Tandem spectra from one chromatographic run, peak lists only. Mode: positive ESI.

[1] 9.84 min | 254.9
• 75.4	289
• 81.4	308
• 126.9	314
• 132.9	283
• 136.7	277
• 152.0	302
• 157.0	585
• 159.0	271
• 160.9	308
• 161.9	277
• 164.4	340
• 165.9	434
• 167.9	289
• 177.9	271
• 178.9	591
• 180.9	277
• 183.9	579
• 184.9	289
• 187.9	321
• 195.9	283
• 198.9	516
• 200.0	371
• 202.9	308
• 203.9	321
• 203.9	358
• 204.9	277
• 209.4	296
• 216.9	692
• 217.9	308
• 218.9	283
• 222.1	264
• 230.9	384
• 234.9	1000
• 236.9	610
• 245.9	377
• 253.0	434

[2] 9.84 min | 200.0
• 59.2	164
• 64.1	168
• 73.1	206
• 105.9	229
• 107.0	195
• 109.1	210
• 117.9	168
• 118.0	179
• 119.6	187
• 121.0	389
• 123.0	233
• 125.9	168
• 126.0	191
• 127.0	191
• 128.9	187
• 129.3	195
• 130.0	321
• 131.9	183
• 134.0	210
• 139.0	1000
• 140.0	206
• 141.0	218
• 141.0	531
• 142.0	233
• 143.9	191
• 144.1	202
• 157.0	363
• 159.0	168
• 160.0	183
• 165.0	198
• 168.9	172
• 170.1	218
• 175.0	718
• 176.0	282
• 177.0	382
• 178.9	172

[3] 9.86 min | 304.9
• 72.4	239
• 77.0	394
• 115.3	317
• 122.8	268
• 129.0	331
• 131.3	282
• 136.1	345
• 155.5	246
• 179.7	260
• 189.9	253
• 191.9	324
• 194.9	246
• 199.9	296
• 208.5	394
• 209.9	408
• 225.1	359
• 227.9	352
• 227.9	507
• 228.9	401
• 229.9	352
• 231.4	282
• 231.4	282
• 237.9	366
• 238.9	359
• 243.9	289
• 245.9	1000
• 246.7	239
• 246.9	345
• 254.9	324
• 255.9	232
• 256.9	275
• 263.2	246
• 263.9	317
• 264.9	289
• 274.9	268
• 303.1	303

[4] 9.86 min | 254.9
• 107.3	283
• 112.9	194
• 119.0	209
• 125.0	194
• 135.0	215
• 141.0	194
• 154.2	215
• 163.0	215
• 165.9	236
• 167.9	340
• 168.9	209
• 168.9	215
• 177.8	194
• 180.9	456
• 183.9	304
• 185.2	246
• 185.9	194
• 186.9	241
• 198.9	953
• 199.9	204
• 200.9	393
• 201.9	398
• 203.9	623
• 208.9	267
• 210.9	246
• 212.9	246
• 214.9	304
• 216.9	508
• 217.0	230
• 218.9	272
• 223.0	225
• 234.9	1000
• 236.9	304
• 237.5	204
• 238.9	215
• 252.9	230

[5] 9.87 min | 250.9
• 47.9	413
• 61.8	239
• 91.4	361
• 92.0	406
• 97.1	264
• 104.5	361
• 132.9	297
• 144.7	387
• 149.9	245
• 150.9	316
• 152.7	252
• 159.0	316
• 160.9	277
• 165.9	329
• 167.9	677
• 168.9	510
• 173.0	245
• 173.9	271
• 176.4	316
• 177.9	264
• 178.9	297
• 180.9	271
• 186.9	277
• 191.9	400
• 194.9	290
• 198.9	671
• 208.4	297
• 208.9	284
• 210.0	355
• 216.9	568
• 221.9	458
• 227.0	245
• 229.9	264
• 232.9	264
• 234.9	1000
• 235.9	503

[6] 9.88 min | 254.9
• 45.8	428
• 57.4	388
• 64.1	320
• 89.7	286
• 98.0	326
• 101.0	286
• 111.4	340
• 128.4	279
• 133.8	313
• 134.9	286
• 137.1	401
• 149.9	326
• 149.9	313
• 150.9	299
• 158.2	442
• 160.9	306
• 165.9	361
• 166.9	340
• 167.9	320
• 169.6	313
• 177.0	395
• 180.9	292
• 181.9	306
• 183.9	524
• 184.9	428
• 186.9	320
• 198.9	925
• 200.9	415
• 212.9	340
• 216.9	959
• 217.9	306
• 234.9	1000
• 235.9	367
• 239.9	347
• 254.6	299
• 254.9	415

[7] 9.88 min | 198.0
• 54.4	185
• 73.6	198
• 87.3	270
• 97.0	180
• 101.6	198
• 104.9	212
• 109.6	257
• 111.4	180
• 116.9	216
• 121.0	446
• 121.1	180
• 122.9	320
• 129.0	239
• 132.9	248
• 134.9	284
• 134.9	225
• 135.0	216
• 139.0	685
• 139.5	207
• 140.0	171
• 140.7	225
• 141.0	842
• 145.8	225
• 146.0	171
• 153.0	194
• 156.5	311
• 157.0	1000
• 159.0	234
• 160.9	248
• 170.0	171
• 175.0	356
• 176.6	171
• 177.0	387
• 187.0	221
• 193.0	216
• 195.0	261

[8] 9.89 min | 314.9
• 140.9	158
• 156.9	167
• 174.9	145
• 175.1	145
• 181.9	209
• 182.4	278
• 192.9	209
• 193.9	162
• 197.9	252
• 200.9	167
• 217.9	162
• 221.0	179
• 223.9	209
• 227.9	175
• 234.9	184
• 252.9	179
• 255.9	145
• 256.9	175
• 257.3	192
• 258.9	184
• 259.9	162
• 259.9	154
• 260.9	244
• 262.5	145
• 273.9	141
• 273.9	162
• 276.9	299
• 276.9	205
• 278.9	393
• 290.9	188
• 294.9	1000
• 296.9	184
• 297.9	278
• 301.9	201
• 312.9	158
• 315.2	145

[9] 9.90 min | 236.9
• 94.8	287
• 108.5	271
• 121.0	256
• 122.2	186
• 134.9	279
• 137.0	310
• 149.9	326
• 150.9	388
• 157.0	326
• 165.9	349
• 167.9	233
• 168.9	535
• 169.0	341
• 171.0	395
• 174.9	388
• 175.0	372
• 180.9	465
• 181.1	264
• 183.9	364
• 185.9	287
• 191.9	279
• 195.9	295
• 197.9	240
• 198.9	1000
• 201.9	349
• 203.9	341
• 206.9	333
• 208.9	302
• 216.9	604
• 217.9	194
• 218.0	287
• 228.5	171
• 231.9	248
• 234.7	271
• 234.9	163
• 237.0	225

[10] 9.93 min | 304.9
• 72.2	211
• 78.1	211
• 123.0	174
• 125.7	216
• 142.0	184
• 161.0	200
• 180.9	242
• 182.9	258
• 183.0	205
• 185.4	321
• 208.4	247
• 209.9	274
• 227.9	637
• 234.9	226
• 235.4	305
• 235.9	242
• 237.9	469
• 245.9	847
• 245.9	232
• 246.9	263
• 247.9	174
• 252.9	237
• 255.9	400
• 255.9	168
• 258.4	237
• 261.9	237
• 263.9	205
• 263.9	1000
• 264.9	163
• 267.0	179
• 279.9	226
• 279.9	221
• 280.4	216
• 281.1	189
• 281.9	211
• 300.9	242

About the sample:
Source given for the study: Actinomyces
Instrument: maXis
Data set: ICBG Stuffs Upload
Tags: proteomics
